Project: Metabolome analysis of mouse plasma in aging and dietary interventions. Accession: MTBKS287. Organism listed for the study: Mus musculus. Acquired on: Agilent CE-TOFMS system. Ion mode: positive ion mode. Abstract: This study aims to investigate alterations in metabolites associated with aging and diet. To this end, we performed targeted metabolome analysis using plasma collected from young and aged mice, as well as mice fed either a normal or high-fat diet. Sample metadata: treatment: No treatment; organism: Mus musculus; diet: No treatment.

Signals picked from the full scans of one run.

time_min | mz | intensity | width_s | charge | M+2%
17.26 | 117.010 | 3.0e3 | 11 | - | -
17.26 | 64.980 | 2.6e3 | 5 | - | -
17.27 | 66.230 | 7.9e3 | 11 | - | -
17.30 | 421.354 | 2.9e3 | 1873 | - | -
17.32 | 66.841 | 3.5e3 | 7 | - | -
17.35 | 116.996 | 5.7e3 | 3 | - | -
17.35 | 317.214 | 4.0e3 | 7 | - | -
17.36 | 134.997 | 5.8e3 | 7 | - | -
17.36 | 162.991 | 4.2e3 | 19 | - | -
17.36 | 66.757 | 3.9e3 | 4 | - | -
17.37 | 135.002 | 6.2e3 | 25 | - | -
17.37 | 68.017 | 4.0e3 | 6 | - | -
17.38 | 425.213 | 5.9e3 | 6 | - | -
17.38 | 87.081 | 2.6e3 | 15 | - | -
17.38 | 297.239 | 2.5e3 | 11 | - | -
17.39 | 66.408 | 5.6e3 | 7 | - | -
17.40 | 302.198 | 4.1e3 | 6 | - | -
17.40 | 66.804 | 3.5e3 | 9 | - | -
17.40 | 67.002 | 3.1e3 | 5 | - | -
17.40 | 83.149 | 2.8e3 | 13 | - | -
17.43 | 66.203 | 1.2e4 | 4 | - | -
17.43 | 65.968 | 8.9e3 | 9 | - | -
17.43 | 68.998 | 5.4e3 | 205 | - | -
17.43 | 68.023 | 3.9e3 | 9 | - | -
17.43 | 117.010 | 2.5e3 | 6 | - | -
17.46 | 66.296 | 6.6e3 | 3 | - | -
17.46 | 66.676 | 4.2e3 | 5 | - | -
17.46 | 116.986 | 4.0e3 | 6 | - | -
17.48 | 67.025 | 3.2e3 | 7 | - | -
17.49 | 66.182 | 1.2e4 | 6 | - | -
17.50 | 66.024 | 8.3e3 | 13 | - | -
17.51 | 66.568 | 4.8e3 | 13 | - | -
17.53 | 66.719 | 4.0e3 | 5 | - | -
17.53 | 316.280 | 3.2e3 | 4 | - | -
17.58 | 116.996 | 5.4e3 | 5 | - | -
17.61 | 65.972 | 8.7e3 | 6 | - | -
17.61 | 66.658 | 4.3e3 | 5 | - | -
17.62 | 68.075 | 2.8e3 | 9 | - | -
17.62 | 51.106 | 2.6e3 | 50 | - | -
17.63 | 125.039 | 2.8e3 | 444 | - | -
17.67 | 117.010 | 2.8e3 | 7 | - | -
17.68 | 68.019 | 4.1e3 | 10 | - | -
17.69 | 65.789 | 1.3e4 | 9 | - | -
17.70 | 65.920 | 9.8e3 | 6 | - | -
17.71 | 67.313 | 2.5e3 | 7 | - | -
17.72 | 107.069 | 4.4e3 | 5 | - | -
17.73 | 425.220 | 6.6e3 | 59 | - | -
17.73 | 67.025 | 3.2e3 | 7 | - | -
17.73 | 182.033 | 2.6e3 | 22 | - | -
17.76 | 116.996 | 5.9e3 | 15 | - | -
17.76 | 162.990 | 4.9e3 | 11 | - | -
17.76 | 84.962 | 3.4e3 | 54 | - | -
17.76 | 165.059 | 3.3e3 | 19 | - | -
17.78 | 135.002 | 6.2e3 | 23 | - | -
17.78 | 87.080 | 2.7e3 | 19 | - | -
17.79 | 425.213 | 5.9e3 | 14 | - | -
17.79 | 68.018 | 3.7e3 | 6 | - | -
17.80 | 107.072 | 3.9e3 | 9 | - | -
17.82 | 67.275 | 2.7e3 | 3 | - | -
17.83 | 67.247 | 2.7e3 | 9 | - | -
17.85 | 151.095 | 3.7e3 | 9 | - | -
17.86 | 66.691 | 4.0e3 | 8 | - | -
17.87 | 130.051 | 3.8e3 | 6 | - | -
17.88 | 169.059 | 5.4e3 | 8 | - | -
17.89 | 67.242 | 2.7e3 | 5 | - | -
17.90 | 68.997 | 5.5e3 | 12 | - | -
17.93 | 65.705 | 1.5e4 | 7 | - | -
17.93 | 68.080 | 2.6e3 | 5 | - | -
17.97 | 165.059 | 3.0e3 | 11 | - | -
17.98 | 66.028 | 8.4e3 | 5 | - | -
18.01 | 107.073 | 3.5e3 | 5 | - | -
18.01 | 66.992 | 3.0e3 | 8 | - | -
18.05 | 66.512 | 4.9e3 | 7 | - | -
18.08 | 117.009 | 3.2e3 | 19 | - | -
18.09 | 135.002 | 4.9e3 | 5 | - | -
18.09 | 66.940 | 3.1e3 | 7 | - | -
18.11 | 66.563 | 4.8e3 | 6 | - | -
18.11 | 68.024 | 4.2e3 | 11 | - | -
18.13 | 66.737 | 4.0e3 | 9 | - | -
18.13 | 107.072 | 3.8e3 | 35 | - | -
18.13 | 68.071 | 2.8e3 | 8 | - | -
18.17 | 74.135 | 2.7e3 | 5 | - | -
18.18 | 162.990 | 4.0e3 | 63 | - | -
18.18 | 297.245 | 2.6e3 | 9 | - | -
18.20 | 65.977 | 8.5e3 | 6 | - | -
18.21 | 104.071 | 4.1e3 | 7 | - | -
18.21 | 87.080 | 2.5e3 | 15 | - | -
18.22 | 116.986 | 5.2e3 | 45 | - | -
18.22 | 162.995 | 3.8e3 | 9 | - | -
18.22 | 457.353 | 3.2e3 | 189 | - | -
18.22 | 83.149 | 2.9e3 | 25 | - | -
18.23 | 135.002 | 6.0e3 | 17 | - | -
18.23 | 66.992 | 3.2e3 | 8 | - | -
18.23 | 67.389 | 2.5e3 | 9 | - | -
18.25 | 97.211 | 2.9e3 | 7 | - | -
18.25 | 182.033 | 2.7e3 | 15 | - | -
18.26 | 425.213 | 6.2e3 | 5 | - | -
18.26 | 66.460 | 5.2e3 | 4 | - | -
18.31 | 66.888 | 3.3e3 | 10 | - | -
18.32 | 425.220 | 6.3e3 | 8 | - | -
